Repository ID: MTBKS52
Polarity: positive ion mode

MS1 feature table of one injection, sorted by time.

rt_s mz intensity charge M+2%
675 102.096 1.2e1 - -
675 144.985 9.1e0 - -
675 527.269 6.1e0 - -
675 333.253 4.1e1 - -
675 100.014 9.1e0 - -
675 261.224 8.1e0 - -
675 110.530 8.1e0 - -
676 452.247 1.2e1 - -
677 111.988 1.5e1 - -
677 306.913 4.1e0 - -
677 184.993 3.1e1 - -
677 112.525 1.8e1 - -
678 158.969 3.5e1 - -
678 275.202 8.9e0 - -
678 259.898 4.1e0 - -
678 125.963 6.1e0 - -
679 505.265 1.5e1 - -
679 558.164 9.1e0 - -
680 561.196 1.3e1 - -
680 102.095 1.2e1 - -
680 354.301 1.1e1 - -
680 337.284 1.5e1 - -
680 537.307 1.3e1 - -
680 101.510 6.1e0 - -
681 469.249 2.3e1 - -
681 112.521 1.9e1 - -
681 101.011 6.1e0 - -
681 507.289 1.5e1 - -
681 169.983 1.2e1 - -
681 165.988 1.2e1 - -
681 140.962 8.1e0 - -
681 110.524 5.1e0 - -
681 124.961 4.1e0 - -
682 596.349 7.1e0 - -
683 201.019 1.7e1 - -
683 107.077 5.1e0 - -
684 115.969 2.5e1 - -
684 287.640 8.1e0 - -
684 635.221 1.8e1 - -
684 633.218 1.7e1 - -
685 333.253 2.0e1 - -
685 507.273 1.6e1 - -
685 125.977 6.1e0 - -
685 241.893 2.6e1 - -
685 143.965 2.1e1 - -
685 542.341 8.1e0 - -
685 254.919 4.5e0 - -
686 100.513 3.5e1 - -
686 139.991 3.6e1 - -
686 184.988 2.3e1 - -
686 113.018 1.8e1 - -
686 102.036 6.7e0 - -
686 229.052 4.1e0 - -
687 110.023 3.6e1 - -
687 145.962 1.4e1 - -
687 144.987 8.1e0 - -
687 482.345 5.1e0 - -
688 580.307 1.5e1 - -
688 635.210 1.2e1 - -
688 201.014 2.0e1 - -
689 224.002 1.5e1 - -
689 113.023 1.5e1 - -
690 137.986 8.8e0 - -
690 184.995 2.7e1 - -
690 597.325 2.3e1 - -
691 102.095 1.6e1 - -
691 101.077 1.4e1 - -
691 101.515 9.0e0 - -
691 337.281 3.5e1 - -
691 261.237 2.3e1 - -
692 335.275 4.2e1 - -
692 111.987 1.3e1 - -
692 523.292 1.0e1 - -
692 479.307 4.2e1 - -
692 154.998 3.5e1 - -
693 101.015 9.1e0 - -
693 259.211 8.1e0 - -
693 337.288 3.9e1 - -
693 147.972 1.0e1 - -
694 169.984 1.1e1 - -
694 144.993 9.1e0 - -
694 579.304 2.4e1 - -
694 126.976 4.1e0 - -
695 241.889 2.0e1 - -
695 110.525 6.1e0 - -
695 201.019 1.8e1 - -
695 140.999 1.7e1 - -
695 140.962 1.1e1 - -
695 114.014 6.1e0 - -
695 241.196 4.1e0 - -
695 463.198 4.1e0 - -
696 479.314 4.2e1 - -
696 333.242 1.3e1 - -
696 158.005 1.0e1 - -
696 598.310 8.1e0 - -
697 102.095 1.4e1 - -
697 507.305 1.0e1 - -
697 182.983 3.5e1 - -
697 169.987 5.1e0 - -
698 261.232 1.4e1 - -
698 313.916 7.4e0 - -
698 569.211 4.5e0 - -
698 143.966 3.3e1 - -
698 141.002 2.1e1 - -
698 102.131 6.6e0 - -
698 124.966 3.0e0 - -
699 128.959 2.9e1 - -
699 114.022 6.1e0 - -
699 113.021 1.9e1 - -
700 579.299 2.9e1 - -
700 159.969 7.1e0 - -
701 139.995 4.2e1 - -
701 102.035 8.1e0 - -
701 100.015 1.5e1 - -
702 261.228 1.5e1 - -
702 110.523 7.1e0 - -
702 115.972 2.3e1 - -
702 532.347 1.4e1 - -
703 489.287 2.2e1 - -
703 113.024 1.3e1 - -
703 110.021 4.0e1 - -
703 563.225 4.1e0 - -
704 241.894 1.9e1 - -
704 497.342 8.1e0 - -
704 651.218 5.1e0 - -
704 116.981 5.1e0 - -
704 161.984 4.7e0 - -
704 182.986 3.6e1 - -
704 537.315 1.7e1 - -
704 112.966 8.6e0 - -
704 125.967 5.7e0 - -
705 149.970 6.1e0 - -
705 114.972 5.1e0 - -
706 111.527 3.9e1 - -
706 490.288 5.1e0 - -
706 459.339 5.1e0 - -
706 110.981 4.1e0 - -
707 130.975 1.6e1 - -
707 185.992 1.2e1 - -
707 167.997 4.6e0 - -
707 102.039 4.1e0 - -
708 113.022 1.9e1 - -
708 101.078 1.3e1 - -
708 101.508 7.1e0 - -
708 112.521 1.9e1 - -
708 111.983 1.2e1 - -
708 523.290 1.1e1 - -
708 112.112 4.1e0 - -
709 335.274 3.2e1 - -
709 522.301 3.0e1 - -
709 159.970 9.1e0 - -
710 115.971 3.6e1 - -
711 245.871 4.1e0 - -
711 126.973 7.5e0 - -
712 112.523 2.0e1 - -
712 572.446 1.1e1 - -
712 164.002 6.1e0 - -
712 241.897 2.1e1 - -
712 236.948 5.0e0 - -
713 108.965 7.1e0 - -
713 113.017 1.8e1 - -
714 145.961 1.5e1 - -
714 100.963 6.1e0 - -
714 533.364 6.1e0 - -
714 530.438 4.1e0 - -
714 528.430 2.0e1 - -
715 183.973 7.1e0 - -
715 188.996 6.4e0 - -
715 534.389 6.1e0 - -
715 111.960 5.1e0 - -
715 101.072 1.3e1 - -
715 102.096 1.2e1 - -
716 313.254 2.6e1 - -
716 156.999 1.3e1 - -
717 445.323 3.3e1 1 -
717 410.360 2.8e1 - -
717 498.416 2.2e1 - -
717 241.890 2.0e1 - -
717 128.960 2.5e1 - -
717 201.020 1.8e1 - -
717 101.012 5.1e0 - -
718 110.523 7.1e0 - -
718 140.959 1.3e1 - -
719 100.513 4.3e1 - -
719 126.966 9.1e0 - -
719 417.271 5.8e0 - -
719 111.986 1.4e1 - -
719 102.100 1.3e1 - -
719 665.495 5.1e0 - -
720 396.346 3.4e1 - -
720 411.351 1.1e1 - -
720 580.297 7.1e0 - -
720 499.399 3.9e0 - -
720 243.893 1.6e1 - -
720 124.970 4.1e0 - -
721 151.953 3.6e0 - -
721 579.313 1.7e1 - -
722 184.994 3.6e1 - -
722 101.072 8.1e0 - -
722 102.516 5.1e0 - -
723 415.322 1.6e1 - -
723 153.972 1.0e1 - -
723 149.961 9.1e0 - -
723 485.402 9.1e0 - -
723 101.017 9.1e0 - -
723 223.995 1.9e1 - -
723 145.961 1.7e1 - -
723 437.361 1.3e1 - -
723 313.916 1.1e1 - -
724 100.017 1.2e1 - -
724 101.508 7.1e0 - -
724 124.960 5.1e0 - -
725 352.321 9.8e0 - -
725 110.982 6.9e0 - -
725 146.986 6.1e0 - -
725 167.990 3.6e0 - -
725 113.020 2.1e1 - -
725 142.995 1.5e1 - -
726 396.337 2.0e1 - -
726 165.987 1.7e1 - -
726 102.128 8.1e0 - -
726 115.967 3.1e1 - -
726 114.021 9.1e0 - -
726 459.360 8.2e0 - -
727 454.303 3.0e1 - -
727 379.316 2.3e1 - -
727 371.292 1.9e1 - -
728 128.957 2.4e1 - -
728 224.001 2.0e1 - -
728 402.297 1.1e1 - -
728 144.993 9.6e0 - -
728 158.009 6.1e0 - -
728 100.968 5.1e0 - -
728 277.225 9.1e0 - -
728 102.037 5.1e0 - -
729 379.326 2.6e1 - -
729 102.094 8.1e0 - -
729 102.509 6.1e0 - -
729 156.998 5.2e0 - -
729 124.959 5.1e0 - -
730 143.967 3.9e1 - -
730 110.527 7.1e0 - -
730 512.420 4.1e0 - -
730 111.524 3.9e1 - -
730 366.332 3.0e1 - -
731 380.348 3.6e1 - -
731 117.965 1.8e1 - -
731 424.368 1.6e1 - -
731 137.974 1.5e1 - -
731 291.260 1.1e1 - -
731 196.007 6.1e0 - -
731 402.316 8.1e0 - -
732 130.970 1.5e1 - -
732 151.953 3.6e0 - -
732 100.971 3.2e0 - -
733 184.990 3.7e1 - -
733 112.439 4.1e0 - -
733 454.309 2.8e1 - -
733 113.017 1.7e1 - -
733 579.290 1.5e1 - -
733 138.980 1.0e1 - -
734 114.018 6.1e0 - -
734 143.965 3.7e1 - -
734 141.003 2.6e1 - -
734 137.966 9.3e0 - -
735 125.965 7.1e0 - -
735 109.523 6.1e0 - -
735 140.470 4.1e0 - -
735 124.960 4.1e0 - -
735 101.076 1.3e1 - -
735 102.511 8.1e0 - -
735 102.137 6.8e0 - -
735 147.974 6.1e0 - -
736 579.305 1.3e1 - -
736 101.014 1.0e1 - -
736 128.960 1.9e1 - -
736 415.313 1.2e1 - -
736 107.074 5.1e0 - -
737 110.525 1.1e1 - -
737 149.954 9.1e0 - -
737 116.982 5.0e0 - -
737 172.004 4.1e0 - -
737 595.263 4.1e0 - -
737 391.282 6.1e0 - -
738 108.973 4.1e0 - -
738 242.891 6.1e0 - -
738 127.972 4.1e0 - -
739 115.967 2.9e1 - -
739 202.994 5.1e0 - -
739 144.989 8.7e0 - -
739 224.996 4.1e0 - -
740 109.027 4.7e0 - -
740 140.997 3.5e1 - -
740 243.899 1.7e1 - -
740 102.097 1.4e1 - -
740 282.914 7.1e0 - -
741 241.898 2.1e1 - -
741 128.957 2.0e1 - -
741 114.020 8.1e0 - -
741 126.983 5.1e0 - -
742 110.021 3.4e1 - -
742 101.078 2.2e1 - -
742 100.963 5.1e0 - -
742 158.972 3.5e1 - -
742 480.321 1.3e1 - -
742 291.885 5.6e0 - -
743 113.019 2.4e1 - -
743 115.972 3.0e1 - -
744 284.924 1.2e1 - -
744 433.251 7.1e0 - -
744 101.506 7.1e0 - -
745 186.982 2.6e1 - -
745 142.962 5.1e0 - -
745 108.027 4.1e0 - -
745 113.968 3.8e1 - -
745 410.353 5.1e0 - -
746 138.984 1.2e1 - -
746 193.008 4.3e0 - -
747 125.972 1.5e1 - -
747 124.971 8.1e0 - -
747 110.527 6.1e0 - -
748 158.969 3.2e1 - -
748 112.522 2.3e1 - -
748 115.970 2.9e1 - -
748 108.965 8.1e0 - -
748 126.979 4.1e0 - -
749 151.989 5.1e0 - -
749 108.026 4.1e0 - -
750 128.959 1.8e1 - -
750 130.978 9.1e0 - -
750 110.523 6.1e0 - -
750 301.147 9.1e0 - -
751 149.030 2.7e1 - -
751 225.001 7.1e0 - -
751 512.432 1.5e1 - -
751 128.955 1.4e1 - -
751 284.924 1.1e1 - -
751 111.804 3.8e0 - -
752 101.079 1.3e1 - -
752 149.995 6.1e0 - -
753 145.962 2.5e1 - -
753 224.000 2.0e1 - -
753 114.021 1.2e1 - -
753 125.970 1.1e1 - -
753 150.034 4.1e0 - -
753 141.005 2.3e1 - -
753 100.018 1.3e1 - -
753 201.016 1.3e1 - -
753 142.993 9.8e0 - -
753 146.983 7.1e0 - -
753 424.377 5.1e0 - -
754 186.984 2.4e1 - -
754 165.995 1.9e1 - -
754 468.404 1.7e1 - -
754 117.965 1.2e1 - -
754 179.000 9.1e0 - -
754 338.355 4.8e0 - -
755 245.887 9.1e0 - -
755 285.922 6.1e0 - -
755 149.030 3.0e1 - -
755 130.974 1.3e1 - -
755 111.984 8.3e0 - -
756 154.972 1.5e1 - -
757 110.522 6.9e0 - -
757 102.135 6.1e0 - -
757 169.987 5.4e0 - -
757 113.020 2.5e1 - -
757 138.983 1.6e1 - -
757 101.075 1.4e1 - -
757 137.971 1.3e1 - -
757 180.004 5.1e0 - -
758 100.013 1.6e1 - -
758 523.362 1.2e1 - -
759 223.997 2.1e1 - -
759 165.992 2.1e1 - -
759 473.351 1.7e1 - -
759 102.511 5.1e0 - -
760 142.996 1.2e1 - -
760 149.986 7.1e0 - -
760 518.353 4.1e0 - -
761 335.268 8.5e0 - -
761 185.987 7.0e0 - -
761 363.336 4.1e0 - -
761 105.970 3.6e0 - -
762 101.071 1.3e1 - -
762 114.018 7.1e0 - -
762 101.007 4.1e0 - -
763 509.294 1.7e1 - -
763 125.974 1.6e1 - -
763 102.134 5.8e0 - -
763 243.895 2.6e1 - -
763 117.963 1.2e1 - -
763 108.024 5.1e0 - -
763 109.028 4.1e0 - -
764 141.001 2.7e1 - -
764 438.388 7.1e0 - -
764 337.281 3.6e1 - -
764 473.351 2.2e1 - -
764 101.077 1.6e1 - -
764 100.016 1.6e1 - -
